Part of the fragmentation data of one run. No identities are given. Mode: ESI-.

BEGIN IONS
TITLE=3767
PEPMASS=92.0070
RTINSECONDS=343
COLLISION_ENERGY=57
50.913 100
67.990 73
79.032 99
88.087 94
END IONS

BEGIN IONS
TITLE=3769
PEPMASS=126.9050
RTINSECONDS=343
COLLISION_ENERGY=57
126.881 2
126.905 100
END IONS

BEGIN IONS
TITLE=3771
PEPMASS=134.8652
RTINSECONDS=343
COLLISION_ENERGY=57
71.177 3
87.279 3
134.865 100
END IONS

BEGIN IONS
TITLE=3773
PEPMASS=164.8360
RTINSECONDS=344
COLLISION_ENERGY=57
78.959 4
96.970 3
108.878 3
164.836 100
END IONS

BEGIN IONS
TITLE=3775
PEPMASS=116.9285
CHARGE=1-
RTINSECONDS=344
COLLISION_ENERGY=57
73.029 10
79.096 3
83.994 3
99.926 71
116.929 100
END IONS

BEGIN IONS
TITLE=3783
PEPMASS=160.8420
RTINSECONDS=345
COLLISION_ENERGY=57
87.009 1
104.909 2
116.928 1
134.953 1
142.924 1
145.117 1
156.838 1
160.842 100
END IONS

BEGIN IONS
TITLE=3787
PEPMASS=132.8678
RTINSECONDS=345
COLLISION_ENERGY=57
50.347 3
51.817 3
52.936 3
61.315 3
61.475 4
103.772 4
115.920 3
132.868 100
END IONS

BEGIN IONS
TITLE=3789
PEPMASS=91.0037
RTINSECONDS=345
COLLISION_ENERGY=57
73.989 100
END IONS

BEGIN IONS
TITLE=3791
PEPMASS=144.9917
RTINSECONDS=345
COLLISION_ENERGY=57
86.450 43
96.970 41
104.922 48
115.921 100
129.257 50
END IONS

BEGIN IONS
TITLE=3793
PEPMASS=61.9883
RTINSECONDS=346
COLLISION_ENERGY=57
61.988 100
END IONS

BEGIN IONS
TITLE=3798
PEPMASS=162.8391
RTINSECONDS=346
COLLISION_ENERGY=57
92.996 3
118.992 5
142.993 2
162.839 100
END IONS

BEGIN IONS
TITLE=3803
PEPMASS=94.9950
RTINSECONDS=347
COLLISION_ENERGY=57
76.970 26
94.995 100
END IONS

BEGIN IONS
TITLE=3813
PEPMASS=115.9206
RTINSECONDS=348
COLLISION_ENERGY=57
56.555 10
76.460 12
99.926 87
115.921 100
END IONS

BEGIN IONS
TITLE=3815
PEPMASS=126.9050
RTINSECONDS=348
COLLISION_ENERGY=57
126.882 2
126.905 100
126.934 2
END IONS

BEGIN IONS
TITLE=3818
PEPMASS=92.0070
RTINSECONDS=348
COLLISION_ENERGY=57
59.154 80
61.248 100
72.846 83
79.689 89
END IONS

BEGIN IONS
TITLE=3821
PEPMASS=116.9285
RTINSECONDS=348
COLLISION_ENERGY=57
63.590 3
64.199 3
72.192 3
73.029 13
99.926 77
116.928 100
END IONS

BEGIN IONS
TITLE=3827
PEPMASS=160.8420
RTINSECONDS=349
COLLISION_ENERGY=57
51.991 6
64.071 5
116.928 12
160.842 100
END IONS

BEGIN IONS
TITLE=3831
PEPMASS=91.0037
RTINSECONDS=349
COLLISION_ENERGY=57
52.313 85
60.615 100
70.538 77
81.913 99
88.794 77
END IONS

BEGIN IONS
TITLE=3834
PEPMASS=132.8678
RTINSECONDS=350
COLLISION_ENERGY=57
91.575 5
118.437 5
132.868 100
END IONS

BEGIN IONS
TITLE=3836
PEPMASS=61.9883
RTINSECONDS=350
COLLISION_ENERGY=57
61.988 100
END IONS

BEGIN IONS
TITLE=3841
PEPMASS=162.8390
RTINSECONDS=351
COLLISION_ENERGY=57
57.074 3
92.996 9
118.993 14
142.992 3
162.839 100
END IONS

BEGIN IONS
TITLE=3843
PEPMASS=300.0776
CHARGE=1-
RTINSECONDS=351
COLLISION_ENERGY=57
69.004 19
81.881 17
108.041 28
156.049 24
166.034 94
171.015 19
234.984 24
236.040 91
282.067 100
END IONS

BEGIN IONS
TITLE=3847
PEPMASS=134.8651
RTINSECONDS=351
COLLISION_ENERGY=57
50.496 4
114.060 4
134.865 100
END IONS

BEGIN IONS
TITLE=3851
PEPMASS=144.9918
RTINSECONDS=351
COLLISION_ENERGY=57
65.273 40
109.388 43
115.921 100
123.655 53
125.056 44
139.294 45
140.868 47
END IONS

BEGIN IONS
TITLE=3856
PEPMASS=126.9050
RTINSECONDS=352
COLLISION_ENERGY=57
85.042 1
88.914 1
126.905 100
END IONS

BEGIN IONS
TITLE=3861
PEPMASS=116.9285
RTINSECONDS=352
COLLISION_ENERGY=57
50.916 2
73.029 7
99.926 59
116.928 100
END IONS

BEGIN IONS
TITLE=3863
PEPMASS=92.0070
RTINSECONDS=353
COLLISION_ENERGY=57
80.653 100
84.211 90
END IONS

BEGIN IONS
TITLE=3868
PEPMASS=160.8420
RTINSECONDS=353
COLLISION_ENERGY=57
55.998 1
116.928 1
160.842 100
END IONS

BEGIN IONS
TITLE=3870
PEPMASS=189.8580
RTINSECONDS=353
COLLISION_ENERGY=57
61.988 35
101.952 10
143.865 100
145.942 6
161.876 58
189.858 12
END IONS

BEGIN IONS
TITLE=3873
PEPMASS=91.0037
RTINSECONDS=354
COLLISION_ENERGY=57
62.648 86
66.315 100
72.518 95
END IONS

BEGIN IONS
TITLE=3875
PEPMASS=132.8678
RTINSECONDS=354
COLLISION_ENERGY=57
64.739 2
65.306 3
76.279 2
93.508 3
105.673 3
115.920 3
132.868 100
END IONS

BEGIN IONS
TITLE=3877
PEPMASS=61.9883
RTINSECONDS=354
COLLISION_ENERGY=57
61.988 100
END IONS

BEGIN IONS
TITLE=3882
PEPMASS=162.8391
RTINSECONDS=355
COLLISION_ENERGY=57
92.996 1
95.899 1
118.993 2
142.993 1
162.839 100
END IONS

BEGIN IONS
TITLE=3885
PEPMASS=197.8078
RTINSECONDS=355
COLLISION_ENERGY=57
52.053 5
61.988 7
85.878 5
160.842 33
162.839 100
197.808 97
END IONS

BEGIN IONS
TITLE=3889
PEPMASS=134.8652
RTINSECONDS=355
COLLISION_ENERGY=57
74.416 2
75.419 2
88.587 2
90.198 2
92.434 2
134.865 100
END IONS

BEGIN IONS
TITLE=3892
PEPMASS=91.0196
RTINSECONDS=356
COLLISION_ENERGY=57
68.814 91
72.383 100
87.649 89
END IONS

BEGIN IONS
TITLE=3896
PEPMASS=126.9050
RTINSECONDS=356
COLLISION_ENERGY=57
66.070 1
83.995 1
126.905 100
END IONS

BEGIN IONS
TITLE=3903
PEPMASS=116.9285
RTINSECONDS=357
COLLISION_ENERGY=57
63.978 2
73.029 9
99.926 74
100.926 3
116.928 100
END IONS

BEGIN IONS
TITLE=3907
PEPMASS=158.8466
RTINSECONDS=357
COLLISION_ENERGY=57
50.919 8
57.294 7
75.256 7
80.203 6
83.991 7
84.750 6
88.514 6
115.224 8
131.202 7
145.606 7
158.847 100
END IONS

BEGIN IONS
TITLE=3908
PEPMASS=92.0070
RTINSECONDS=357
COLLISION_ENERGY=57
53.706 100
END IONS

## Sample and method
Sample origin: Homo sapiens; Rickettsia parkeri
Instrument: Thermo Q Exactive HF hybrid Orbitrap
Preparation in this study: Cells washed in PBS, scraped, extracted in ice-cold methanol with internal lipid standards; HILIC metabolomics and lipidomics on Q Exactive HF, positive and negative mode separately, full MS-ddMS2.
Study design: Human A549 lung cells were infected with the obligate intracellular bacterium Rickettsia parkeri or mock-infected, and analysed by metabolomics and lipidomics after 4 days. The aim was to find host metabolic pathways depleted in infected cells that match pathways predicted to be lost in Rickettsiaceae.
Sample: treatment: Rickettsia parkeri infection; material: A549 cells; time: 4 days; strain: A549
Title: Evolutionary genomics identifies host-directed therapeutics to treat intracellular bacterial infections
